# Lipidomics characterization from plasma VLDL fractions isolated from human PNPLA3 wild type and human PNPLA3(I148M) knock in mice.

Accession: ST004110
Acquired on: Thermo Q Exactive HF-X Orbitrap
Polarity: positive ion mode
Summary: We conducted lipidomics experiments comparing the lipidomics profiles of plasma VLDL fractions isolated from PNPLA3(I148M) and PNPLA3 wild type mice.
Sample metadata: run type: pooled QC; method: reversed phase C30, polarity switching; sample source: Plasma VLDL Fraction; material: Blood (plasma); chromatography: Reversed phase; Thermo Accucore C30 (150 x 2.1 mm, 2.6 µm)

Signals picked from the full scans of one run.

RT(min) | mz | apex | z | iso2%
22.07 | 1027.9051 | 2.2e5 | - | -
22.07 | 1084.0731 | 2.0e5 | - | -
22.08 | 215.0788 | 3.2e5 | - | -
22.08 | 942.8474 | 2.3e5 | - | -
22.09 | 452.3573 | 1.9e5 | - | -
22.10 | 213.1095 | 3.2e5 | - | -
22.10 | 774.7887 | 2.6e5 | - | -
22.10 | 1037.0909 | 2.4e5 | 1 | -
22.10 | 255.0746 | 2.3e5 | - | -
22.10 | 747.6787 | 2.2e5 | - | -
22.10 | 430.3636 | 2.2e5 | - | -
22.11 | 233.0785 | 2.5e5 | - | -
22.11 | 618.6373 | 2.4e5 | - | -
22.11 | 223.1171 | 2.2e5 | - | -
22.11 | 959.8722 | 1.9e5 | - | -
22.11 | 933.8594 | 3.5e5 | - | -
22.11 | 350.2659 | 3.0e5 | - | -
22.11 | 1007.8649 | 2.3e5 | - | -
22.11 | 266.1962 | 1.8e5 | - | -
22.12 | 936.8409 | 6.7e5 | 1 | -
22.12 | 748.5248 | 2.6e5 | - | -
22.12 | 207.0851 | 2.4e5 | - | -
22.12 | 272.1545 | 2.2e5 | - | -
22.12 | 341.2660 | 1.9e5 | - | -
22.12 | 285.1668 | 1.8e5 | - | -
22.13 | 390.2973 | 2.1e5 | - | -
22.13 | 771.6713 | 2.0e5 | - | -
22.14 | 746.6765 | 3.3e5 | - | -
22.14 | 952.9987 | 2.5e5 | - | -
22.14 | 294.2272 | 2.2e5 | - | -
22.14 | 758.7938 | 2.0e5 | - | -
22.14 | 986.8874 | 1.9e5 | - | -
22.14 | 1071.9392 | 1.9e5 | - | -
22.14 | 215.1751 | 1.9e5 | - | -
22.14 | 443.1825 | 2.1e5 | - | -
22.15 | 739.5725 | 1.9e5 | - | -
22.16 | 1096.1074 | 2.7e5 | - | -
22.16 | 935.8025 | 2.4e5 | - | -
22.16 | 770.6909 | 2.3e5 | - | -
22.16 | 1077.1599 | 2.3e5 | - | -
22.16 | 283.2242 | 2.2e5 | - | -
22.16 | 982.8759 | 2.2e5 | - | -
22.16 | 295.1872 | 2.1e5 | - | -
22.16 | 399.3077 | 1.9e5 | - | -
22.16 | 286.2372 | 1.9e5 | - | -
22.16 | 526.5015 | 1.8e5 | - | -
22.17 | 355.2812 | 3.8e5 | - | -
22.17 | 785.6881 | 3.1e5 | - | -
22.17 | 406.3287 | 3.0e5 | - | -
22.17 | 299.1095 | 2.6e5 | - | -
22.17 | 725.6873 | 2.3e5 | - | -
22.17 | 266.1723 | 2.2e5 | - | -
22.17 | 954.0049 | 2.1e5 | - | -
22.17 | 422.3835 | 1.9e5 | - | -
22.18 | 875.7540 | 3.5e5 | - | -
22.18 | 1022.1027 | 3.1e5 | - | -
22.18 | 709.6126 | 2.1e5 | - | -
22.18 | 814.8563 | 1.9e5 | - | -
22.18 | 731.6864 | 1.8e5 | - | -
22.18 | 371.2763 | 3.4e5 | - | -
22.18 | 337.1040 | 2.7e5 | - | -
22.18 | 722.5884 | 2.7e5 | - | -
22.18 | 551.2399 | 2.2e5 | - | -
22.18 | 765.7195 | 2.2e5 | - | -
22.19 | 310.2347 | 5.1e5 | - | -
22.19 | 857.7567 | 3.8e5 | - | -
22.19 | 517.2557 | 3.7e5 | - | -
22.19 | 923.8393 | 3.5e5 | 1 | -
22.19 | 248.1866 | 2.0e5 | - | -
22.20 | 1006.8599 | 5.7e5 | - | -
22.20 | 787.7822 | 2.5e5 | - | -
22.20 | 328.2533 | 2.5e5 | - | -
22.20 | 409.3115 | 2.5e5 | - | -
22.20 | 984.9879 | 2.3e5 | - | -
22.20 | 717.6134 | 2.0e5 | - | -
22.20 | 241.0953 | 1.9e5 | - | -
22.21 | 376.3181 | 3.8e5 | - | -
22.21 | 950.9823 | 1.8e5 | - | -
22.22 | 374.3024 | 3.2e5 | - | -
22.22 | 413.2657 | 2.5e5 | - | -
22.22 | 1112.1024 | 2.0e5 | - | -
22.22 | 1069.0799 | 1.9e5 | - | -
22.22 | 285.1303 | 6.5e5 | - | -
22.22 | 215.1251 | 3.6e5 | - | -
22.22 | 392.3130 | 3.3e5 | - | -
22.22 | 1084.0736 | 2.0e5 | - | -
22.23 | 250.1774 | 6.7e5 | - | -
22.23 | 1010.0660 | 2.9e5 | - | -
22.23 | 248.1350 | 2.8e5 | - | -
22.23 | 227.1000 | 2.8e5 | - | -
22.23 | 685.4354 | 2.3e5 | - | -
22.23 | 226.1295 | 2.1e5 | - | -
22.23 | 769.6920 | 2.0e5 | - | -
22.23 | 295.2123 | 1.9e5 | - | -
22.24 | 679.5748 | 3.5e5 | - | -
22.24 | 912.8333 | 3.0e5 | - | -
22.25 | 275.1228 | 3.0e5 | - | -
22.25 | 432.2800 | 1.9e5 | - | -
22.26 | 834.8453 | 2.0e5 | - | -
22.27 | 1009.0599 | 2.2e5 | - | -
22.28 | 745.7546 | 5.2e5 | 1 | -
22.28 | 421.3511 | 2.3e5 | - | -
22.29 | 982.0352 | 1.8e5 | - | -
22.30 | 918.8482 | 5.7e5 | 1 | -
22.30 | 701.7274 | 4.8e5 | - | -
22.30 | 866.8161 | 2.5e5 | - | -
22.30 | 577.5114 | 1.8e5 | - | -
22.30 | 268.1094 | 6.7e5 | - | -
22.30 | 886.8219 | 3.0e5 | 1 | -
22.30 | 452.3575 | 2.4e5 | - | -
22.30 | 248.0450 | 2.4e5 | - | -
22.30 | 1182.1834 | 2.0e5 | - | -
22.31 | 231.1589 | 5.4e5 | - | -
22.31 | 731.7205 | 4.3e5 | 1 | 57
22.31 | 674.6999 | 3.8e5 | - | -
22.31 | 1100.0914 | 2.6e5 | - | -
22.31 | 222.1711 | 2.3e5 | - | -
22.31 | 680.6725 | 2.3e5 | - | -
22.31 | 293.2694 | 1.9e5 | - | -
22.31 | 914.8527 | 1.8e5 | - | -
22.32 | 219.0860 | 3.4e5 | - | -
22.32 | 481.4434 | 3.0e5 | - | -
22.32 | 280.0963 | 2.8e5 | - | -
22.32 | 384.3468 | 2.6e5 | - | -
22.32 | 371.3150 | 2.6e5 | - | -
22.32 | 678.6650 | 2.3e5 | - | -
22.32 | 758.2215 | 2.2e5 | - | -
22.32 | 307.2486 | 2.2e5 | - | -
22.32 | 302.2333 | 2.2e5 | - | -
22.32 | 475.3928 | 2.0e5 | - | -
22.32 | 329.2444 | 1.9e5 | - | -
22.32 | 263.1488 | 1.9e5 | - | -
22.32 | 232.1541 | 1.8e5 | - | -
22.33 | 681.4834 | 5.6e5 | - | -
22.33 | 219.2105 | 4.0e5 | - | -
22.33 | 201.1637 | 3.2e5 | - | -
22.33 | 300.2013 | 3.2e5 | - | -
22.33 | 332.1487 | 3.1e5 | - | -
22.33 | 494.4763 | 3.1e5 | - | -
22.33 | 279.1581 | 2.7e5 | - | -
22.33 | 643.6495 | 2.5e5 | - | -
22.33 | 730.7624 | 2.4e5 | - | -
22.33 | 231.1348 | 2.3e5 | - | -
22.33 | 248.1866 | 2.3e5 | - | -
22.33 | 214.1799 | 2.2e5 | - | -
22.33 | 1000.8993 | 2.1e5 | - | -
22.33 | 567.4916 | 1.8e5 | - | -
22.33 | 1010.0683 | 1.8e5 | - | -
22.33 | 247.2417 | 5.1e5 | - | -
22.33 | 265.0903 | 5.1e5 | - | -
22.33 | 386.3776 | 4.8e5 | - | -
22.33 | 785.8214 | 3.6e5 | - | -
22.33 | 723.5105 | 3.3e5 | - | -
22.33 | 944.8629 | 3.0e5 | 1 | -
22.33 | 802.8202 | 2.4e5 | - | -
22.33 | 761.7543 | 2.3e5 | - | -
22.33 | 714.6584 | 2.3e5 | - | -
22.33 | 503.4933 | 2.2e5 | - | -
22.33 | 255.0746 | 2.1e5 | - | -
22.33 | 306.2999 | 2.0e5 | - | -
22.33 | 343.1535 | 1.9e5 | - | -
22.33 | 364.3049 | 1.8e5 | - | -
22.34 | 737.6560 | 6.4e5 | 1 | -
22.34 | 259.2416 | 6.2e5 | - | -
22.34 | 287.2729 | 5.9e5 | - | -
22.34 | 215.1796 | 5.5e5 | - | -
22.34 | 203.1793 | 4.8e5 | - | -
22.34 | 593.5681 | 4.6e5 | - | -
22.34 | 649.5920 | 4.0e5 | - | -
22.34 | 203.1388 | 3.5e5 | - | -
22.34 | 813.8528 | 3.5e5 | - | -
22.34 | 233.2261 | 3.3e5 | - | -
22.34 | 420.3315 | 2.9e5 | - | -
22.34 | 313.1429 | 2.7e5 | - | -
22.34 | 624.6101 | 2.5e5 | - | -
22.35 | 277.1279 | 5.6e5 | - | -
22.35 | 687.5476 | 3.8e5 | - | -
22.35 | 360.1802 | 2.9e5 | - | -
22.35 | 659.5995 | 2.6e5 | - | -
22.35 | 261.2574 | 2.4e5 | - | -
22.35 | 279.1811 | 2.1e5 | - | -
22.35 | 283.2124 | 2.1e5 | - | -
22.36 | 273.2573 | 4.3e5 | - | -
22.36 | 338.2169 | 4.1e5 | - | -
22.36 | 419.3150 | 4.0e5 | - | -
22.36 | 217.1948 | 3.5e5 | - | -
22.36 | 284.2943 | 2.7e5 | - | -
22.36 | 266.1961 | 2.1e5 | - | -
22.36 | 596.5791 | 2.0e5 | - | -
22.36 | 208.1693 | 1.8e5 | - | -
22.36 | 665.4595 | 1.8e5 | - | -
22.37 | 705.6923 | 3.3e5 | - | -
22.37 | 272.9693 | 3.0e5 | - | -
22.37 | 207.1600 | 2.4e5 | - | -
22.37 | 212.1490 | 2.0e5 | - | -
22.37 | 729.7588 | 4.1e5 | - | -
22.37 | 577.5681 | 3.2e5 | - | -
22.37 | 717.6135 | 2.5e5 | - | -
22.37 | 786.8250 | 2.3e5 | - | -
22.37 | 829.7969 | 2.2e5 | - | -
